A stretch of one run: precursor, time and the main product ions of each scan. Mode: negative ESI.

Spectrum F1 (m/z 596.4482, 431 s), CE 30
mz=152.9956, relInt=100; mz=153.9997, relInt=14; mz=223.0016, relInt=16; mz=241.0122, relInt=34; mz=242.0158, relInt=12; mz=279.2334, relInt=35; mz=280.2365, relInt=66; mz=315.0491, relInt=32; mz=316.0535, relInt=14.

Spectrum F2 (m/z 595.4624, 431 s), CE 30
mz=152.9956, relInt=97; mz=223.0013, relInt=15; mz=241.0124, relInt=38; mz=279.2333, relInt=100; mz=279.3360, relInt=5; mz=315.0493, relInt=38.

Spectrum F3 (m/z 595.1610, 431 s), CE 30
mz=152.9956, relInt=100; mz=223.0016, relInt=17; mz=241.0120, relInt=39; mz=279.2333, relInt=92; mz=315.0488, relInt=40.

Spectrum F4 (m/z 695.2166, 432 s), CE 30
mz=152.9941, relInt=44; mz=262.9400, relInt=48; mz=324.9428, relInt=87; mz=499.1610, relInt=52; mz=516.1562, relInt=82; mz=525.1675, relInt=48; mz=659.1989, relInt=62; mz=695.2133, relInt=100.

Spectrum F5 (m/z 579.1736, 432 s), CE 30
mz=125.0242, relInt=7; mz=148.9908, relInt=8; mz=152.9863, relInt=9; mz=164.9864, relInt=21; mz=182.9958, relInt=4; mz=206.9969, relInt=12; mz=225.0076, relInt=100; mz=243.0180, relInt=9; mz=279.2335, relInt=14; mz=299.0442, relInt=22; mz=579.1675, relInt=15.

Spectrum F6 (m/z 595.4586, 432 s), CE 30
mz=152.9955, relInt=98; mz=223.0016, relInt=16; mz=241.0123, relInt=39; mz=279.2333, relInt=100; mz=315.0490, relInt=37.

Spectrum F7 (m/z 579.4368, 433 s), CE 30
mz=125.0239, relInt=6; mz=134.9760, relInt=4; mz=148.9910, relInt=9; mz=152.9864, relInt=10; mz=164.9863, relInt=23; mz=206.9967, relInt=12; mz=225.0076, relInt=100; mz=225.0988, relInt=5; mz=243.0184, relInt=12; mz=279.2326, relInt=17; mz=299.0446, relInt=22; mz=579.4323, relInt=20.

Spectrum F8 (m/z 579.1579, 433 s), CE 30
mz=122.9757, relInt=5; mz=125.0240, relInt=6; mz=148.9909, relInt=5; mz=152.9867, relInt=11; mz=164.9863, relInt=24; mz=182.9967, relInt=4; mz=206.9966, relInt=9; mz=225.0076, relInt=100; mz=243.0184, relInt=11; mz=279.2332, relInt=15; mz=299.0441, relInt=24.

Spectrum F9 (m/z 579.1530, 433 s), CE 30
mz=125.0243, relInt=6; mz=148.9908, relInt=6; mz=152.9855, relInt=9; mz=164.9861, relInt=21; mz=182.9968, relInt=4; mz=206.9979, relInt=9; mz=225.0076, relInt=100; mz=243.0176, relInt=11; mz=279.2333, relInt=13; mz=299.0444, relInt=22; mz=579.1505, relInt=16.

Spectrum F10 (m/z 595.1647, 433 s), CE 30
mz=152.9956, relInt=100; mz=223.0013, relInt=17; mz=241.0120, relInt=39; mz=279.2331, relInt=92; mz=315.0490, relInt=38.

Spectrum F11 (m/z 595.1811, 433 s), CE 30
mz=152.9955, relInt=100; mz=223.0011, relInt=17; mz=241.0119, relInt=38; mz=279.2332, relInt=95; mz=315.0489, relInt=39.

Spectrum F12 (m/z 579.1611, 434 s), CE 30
mz=125.0243, relInt=7; mz=148.9908, relInt=8; mz=152.9861, relInt=14; mz=164.9864, relInt=21; mz=182.9969, relInt=5; mz=206.9975, relInt=11; mz=225.0077, relInt=100; mz=243.0184, relInt=12; mz=279.2335, relInt=16; mz=299.0453, relInt=22.

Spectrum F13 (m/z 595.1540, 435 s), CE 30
mz=152.9956, relInt=100; mz=223.0011, relInt=17; mz=241.0122, relInt=40; mz=279.2331, relInt=95; mz=315.0490, relInt=41.

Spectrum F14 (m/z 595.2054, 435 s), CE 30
mz=152.9955, relInt=100; mz=223.0014, relInt=17; mz=241.0118, relInt=40; mz=279.2332, relInt=93; mz=315.0490, relInt=37.

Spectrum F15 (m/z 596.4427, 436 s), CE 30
mz=152.9956, relInt=100; mz=153.9990, relInt=13; mz=223.0012, relInt=14; mz=241.0124, relInt=34; mz=242.0158, relInt=11; mz=279.2334, relInt=30; mz=280.2366, relInt=61; mz=315.0490, relInt=27; mz=316.0522, relInt=14; mz=596.4375, relInt=5.

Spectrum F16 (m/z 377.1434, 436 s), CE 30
mz=116.9281, relInt=100.

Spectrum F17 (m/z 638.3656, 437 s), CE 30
mz=277.2182, relInt=14; mz=342.1298, relInt=14; mz=343.1408, relInt=11; mz=360.1398, relInt=100; mz=361.1483, relInt=16; mz=638.3654, relInt=29.

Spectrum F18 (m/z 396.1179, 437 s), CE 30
mz=118.8995, relInt=100; mz=119.7628, relInt=12; mz=119.9084, relInt=33; mz=129.0420, relInt=11.

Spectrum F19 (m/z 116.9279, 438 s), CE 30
mz=100.9255, relInt=100.

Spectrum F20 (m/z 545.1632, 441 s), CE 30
mz=152.9961, relInt=32; mz=164.9037, relInt=48; mz=167.0122, relInt=13; mz=178.8833, relInt=59; mz=178.9207, relInt=19; mz=193.9066, relInt=63; mz=194.9151, relInt=22; mz=204.9344, relInt=22; mz=267.9483, relInt=17; mz=477.2835, relInt=100; mz=508.4660, relInt=8.

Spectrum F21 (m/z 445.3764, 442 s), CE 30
mz=277.2176, relInt=100.

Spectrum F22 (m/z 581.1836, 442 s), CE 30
mz=152.9946, relInt=13; mz=171.0071, relInt=9; mz=205.9090, relInt=8; mz=225.0081, relInt=8; mz=227.0040, relInt=13; mz=236.9272, relInt=34; mz=262.9437, relInt=9; mz=276.9539, relInt=10; mz=277.2175, relInt=100; mz=278.9356, relInt=10; mz=445.2369, relInt=16; mz=473.1380, relInt=9; mz=545.1619, relInt=8; mz=581.1842, relInt=16.

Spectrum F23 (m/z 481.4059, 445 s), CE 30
mz=152.9956, relInt=60; mz=171.0062, relInt=14; mz=245.0433, relInt=100; mz=253.2177, relInt=21.

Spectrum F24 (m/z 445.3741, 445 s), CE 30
mz=277.2176, relInt=100.

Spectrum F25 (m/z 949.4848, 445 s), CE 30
mz=245.0431, relInt=16; mz=253.2172, relInt=13; mz=445.2349, relInt=5; mz=481.2576, relInt=100; mz=949.4852, relInt=24.

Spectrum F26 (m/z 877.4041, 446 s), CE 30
mz=161.0227, relInt=6; mz=173.0454, relInt=29; mz=177.0208, relInt=6; mz=179.0341, relInt=13; mz=193.0503, relInt=5; mz=335.0815, relInt=10; mz=516.5895, relInt=6; mz=541.3177, relInt=81; mz=715.3722, relInt=100; mz=877.4048, relInt=16.

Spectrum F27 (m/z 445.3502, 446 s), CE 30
mz=277.2176, relInt=100.

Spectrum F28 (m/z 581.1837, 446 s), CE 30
mz=152.9959, relInt=21; mz=171.0064, relInt=23; mz=172.9542, relInt=21; mz=179.8928, relInt=24; mz=205.9079, relInt=23; mz=206.9156, relInt=24; mz=232.9311, relInt=21; mz=235.9177, relInt=35; mz=236.9267, relInt=100; mz=277.2179, relInt=44; mz=292.9522, relInt=23; mz=310.9639, relInt=29; mz=473.1407, relInt=24; mz=581.1841, relInt=50.

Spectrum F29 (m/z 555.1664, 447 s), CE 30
mz=125.0241, relInt=7; mz=134.9756, relInt=4; mz=148.9912, relInt=6; mz=152.9860, relInt=11; mz=164.9858, relInt=27; mz=182.9973, relInt=6; mz=206.9961, relInt=11; mz=225.0075, relInt=100; mz=243.0177, relInt=10; mz=255.2326, relInt=14; mz=299.0444, relInt=23.

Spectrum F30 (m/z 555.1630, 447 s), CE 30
mz=122.9754, relInt=4; mz=125.0241, relInt=8; mz=148.9912, relInt=8; mz=152.9863, relInt=13; mz=164.9860, relInt=23; mz=182.9969, relInt=5; mz=206.9966, relInt=12; mz=225.0074, relInt=100; mz=243.0181, relInt=11; mz=255.2328, relInt=13; mz=299.0447, relInt=24; mz=555.1674, relInt=22.

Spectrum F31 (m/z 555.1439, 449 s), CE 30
mz=122.9754, relInt=4; mz=125.0240, relInt=7; mz=148.9911, relInt=8; mz=152.9861, relInt=10; mz=164.9860, relInt=23; mz=182.9970, relInt=5; mz=206.9967, relInt=11; mz=225.0074, relInt=100; mz=243.0186, relInt=12; mz=255.2329, relInt=13; mz=299.0446, relInt=20; mz=555.1451, relInt=13.

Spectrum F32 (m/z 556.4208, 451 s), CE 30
mz=122.9753, relInt=7; mz=125.0240, relInt=11; mz=148.9911, relInt=10; mz=152.9858, relInt=15; mz=164.9862, relInt=35; mz=165.9895, relInt=8; mz=206.9977, relInt=9; mz=225.0079, relInt=100; mz=226.0110, relInt=43; mz=243.0182, relInt=11; mz=255.2333, relInt=8; mz=256.2365, relInt=7; mz=299.0444, relInt=23; mz=300.0470, relInt=10.

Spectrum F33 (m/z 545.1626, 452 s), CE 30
mz=110.9851, relInt=18; mz=164.9049, relInt=98; mz=167.0106, relInt=21; mz=177.9120, relInt=19; mz=178.8837, relInt=95; mz=178.9204, relInt=24; mz=193.9077, relInt=100; mz=194.9155, relInt=50; mz=196.8963, relInt=19; mz=249.9350, relInt=31; mz=250.9435, relInt=50; mz=266.9370, relInt=18; mz=277.2171, relInt=19; mz=545.1622, relInt=29.

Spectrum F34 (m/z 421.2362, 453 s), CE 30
mz=253.2172, relInt=100.

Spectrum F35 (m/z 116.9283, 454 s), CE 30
mz=100.9260, relInt=100.

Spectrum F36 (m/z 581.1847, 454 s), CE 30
mz=100.9331, relInt=10; mz=116.9280, relInt=8; mz=171.0072, relInt=10; mz=206.9134, relInt=12; mz=235.9194, relInt=15; mz=236.9265, relInt=25; mz=277.2173, relInt=100; mz=409.1676, relInt=11; mz=445.2391, relInt=32; mz=490.1507, relInt=7; mz=581.1846, relInt=16.

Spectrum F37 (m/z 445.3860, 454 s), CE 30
mz=167.0113, relInt=6; mz=277.2175, relInt=100.

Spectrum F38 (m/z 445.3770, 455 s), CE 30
mz=167.0112, relInt=7; mz=277.2175, relInt=100.

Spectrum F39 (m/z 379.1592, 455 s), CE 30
mz=100.9323, relInt=15; mz=116.9281, relInt=100.

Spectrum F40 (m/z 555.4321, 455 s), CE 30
mz=125.0240, relInt=8; mz=148.9911, relInt=8; mz=152.9853, relInt=14; mz=164.9859, relInt=28; mz=206.9967, relInt=9; mz=225.0077, relInt=100; mz=225.0976, relInt=6; mz=243.0180, relInt=8; mz=255.2336, relInt=11; mz=299.0440, relInt=23; mz=555.4330, relInt=21.

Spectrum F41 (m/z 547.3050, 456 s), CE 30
mz=347.2625, relInt=9; mz=379.2865, relInt=100.

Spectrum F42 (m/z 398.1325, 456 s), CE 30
mz=103.9109, relInt=19; mz=118.8994, relInt=100; mz=119.9071, relInt=44; mz=135.9022, relInt=25.

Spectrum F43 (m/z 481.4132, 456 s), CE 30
mz=152.9956, relInt=100; mz=171.0060, relInt=15; mz=227.0328, relInt=9; mz=245.0435, relInt=99; mz=253.2175, relInt=27.

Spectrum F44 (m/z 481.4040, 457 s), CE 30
mz=152.9955, relInt=100; mz=171.0061, relInt=15; mz=227.0330, relInt=10; mz=245.0434, relInt=95; mz=253.2172, relInt=25.

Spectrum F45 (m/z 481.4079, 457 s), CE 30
mz=152.9956, relInt=100; mz=171.0059, relInt=16; mz=227.0332, relInt=10; mz=245.0433, relInt=97; mz=253.2176, relInt=28.

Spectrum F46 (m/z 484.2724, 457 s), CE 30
mz=152.9944, relInt=25; mz=155.0009, relInt=16; mz=247.0477, relInt=12; mz=255.2312, relInt=40; mz=256.2362, relInt=100; mz=484.2772, relInt=5.

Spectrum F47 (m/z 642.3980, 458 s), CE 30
mz=279.2336, relInt=13; mz=344.1469, relInt=12; mz=362.1556, relInt=100; mz=363.1630, relInt=16; mz=642.3967, relInt=56.

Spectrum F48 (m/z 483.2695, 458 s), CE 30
mz=152.9953, relInt=14; mz=245.0430, relInt=5; mz=255.2329, relInt=100.

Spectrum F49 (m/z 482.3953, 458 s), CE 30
mz=152.9956, relInt=100; mz=153.9990, relInt=19; mz=171.0061, relInt=15; mz=227.0334, relInt=9; mz=245.0434, relInt=91; mz=246.0470, relInt=31; mz=253.2180, relInt=10; mz=254.2209, relInt=26.

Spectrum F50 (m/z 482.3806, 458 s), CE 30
mz=152.9956, relInt=100; mz=153.9985, relInt=17; mz=171.0060, relInt=18; mz=227.0324, relInt=8; mz=245.0432, relInt=86; mz=246.0465, relInt=29; mz=253.2180, relInt=9; mz=254.2212, relInt=28.

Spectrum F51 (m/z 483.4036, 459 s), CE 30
mz=152.9958, relInt=8; mz=255.2332, relInt=100.

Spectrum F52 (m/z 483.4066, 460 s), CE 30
mz=152.9953, relInt=8; mz=255.2330, relInt=100.

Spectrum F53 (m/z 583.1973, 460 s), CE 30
mz=100.9321, relInt=22; mz=116.9285, relInt=48; mz=152.9951, relInt=53; mz=171.0057, relInt=24; mz=206.9164, relInt=26; mz=227.0047, relInt=35; mz=234.9151, relInt=19; mz=235.9198, relInt=22; mz=236.9248, relInt=55; mz=300.9628, relInt=23; mz=475.1571, relInt=37; mz=492.1570, relInt=18; mz=547.1711, relInt=19; mz=583.1961, relInt=100.

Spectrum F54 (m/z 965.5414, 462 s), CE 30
mz=253.2162, relInt=4; mz=255.2333, relInt=7; mz=481.2585, relInt=100; mz=482.2617, relInt=6; mz=483.2733, relInt=95.

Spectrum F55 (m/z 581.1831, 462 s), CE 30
mz=125.0234, relInt=5; mz=148.9915, relInt=8; mz=152.9856, relInt=10; mz=164.9859, relInt=19; mz=182.9972, relInt=5; mz=206.9975, relInt=9; mz=225.0076, relInt=100; mz=236.9262, relInt=5; mz=243.0184, relInt=10; mz=281.2498, relInt=16; mz=299.0441, relInt=20; mz=581.1885, relInt=17.

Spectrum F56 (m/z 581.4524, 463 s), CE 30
mz=125.0241, relInt=6; mz=148.9914, relInt=7; mz=152.9860, relInt=11; mz=164.9863, relInt=20; mz=182.9957, relInt=5; mz=206.9971, relInt=7; mz=225.0077, relInt=100; mz=243.0172, relInt=10; mz=281.2489, relInt=15; mz=299.0441, relInt=24; mz=581.4469, relInt=22.

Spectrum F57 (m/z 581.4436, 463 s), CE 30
mz=125.0235, relInt=5; mz=148.9908, relInt=9; mz=152.9855, relInt=16; mz=164.9853, relInt=21; mz=206.9962, relInt=12; mz=225.0076, relInt=100; mz=243.0183, relInt=10; mz=281.2480, relInt=15; mz=299.0444, relInt=26; mz=581.4492, relInt=26.

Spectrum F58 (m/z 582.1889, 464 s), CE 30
mz=152.9867, relInt=8; mz=164.9862, relInt=22; mz=165.9896, relInt=6; mz=206.9971, relInt=11; mz=225.0076, relInt=100; mz=226.0104, relInt=27; mz=243.0192, relInt=9; mz=244.0217, relInt=6; mz=282.2505, relInt=14; mz=299.0457, relInt=17; mz=300.0461, relInt=9; mz=582.1839, relInt=29.

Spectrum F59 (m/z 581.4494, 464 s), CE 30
mz=125.0246, relInt=6; mz=134.9757, relInt=5; mz=148.9915, relInt=5; mz=152.9862, relInt=11; mz=164.9862, relInt=19; mz=206.9966, relInt=12; mz=225.0074, relInt=100; mz=243.0191, relInt=9; mz=281.2489, relInt=14; mz=299.0444, relInt=22; mz=581.4467, relInt=26.

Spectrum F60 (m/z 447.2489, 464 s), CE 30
mz=185.0228, relInt=6; mz=277.2177, relInt=8; mz=279.2329, relInt=100.

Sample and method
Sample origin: Ipomoea batatas
Instrument: Shimadzu LCMS-9030
Study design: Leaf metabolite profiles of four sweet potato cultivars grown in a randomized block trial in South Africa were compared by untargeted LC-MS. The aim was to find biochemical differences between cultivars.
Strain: Blesbok
Extract: 80% methanol
Method: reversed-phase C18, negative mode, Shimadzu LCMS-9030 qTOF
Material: leaves
Sample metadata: sample source: leaves Biological Replication
Dataset: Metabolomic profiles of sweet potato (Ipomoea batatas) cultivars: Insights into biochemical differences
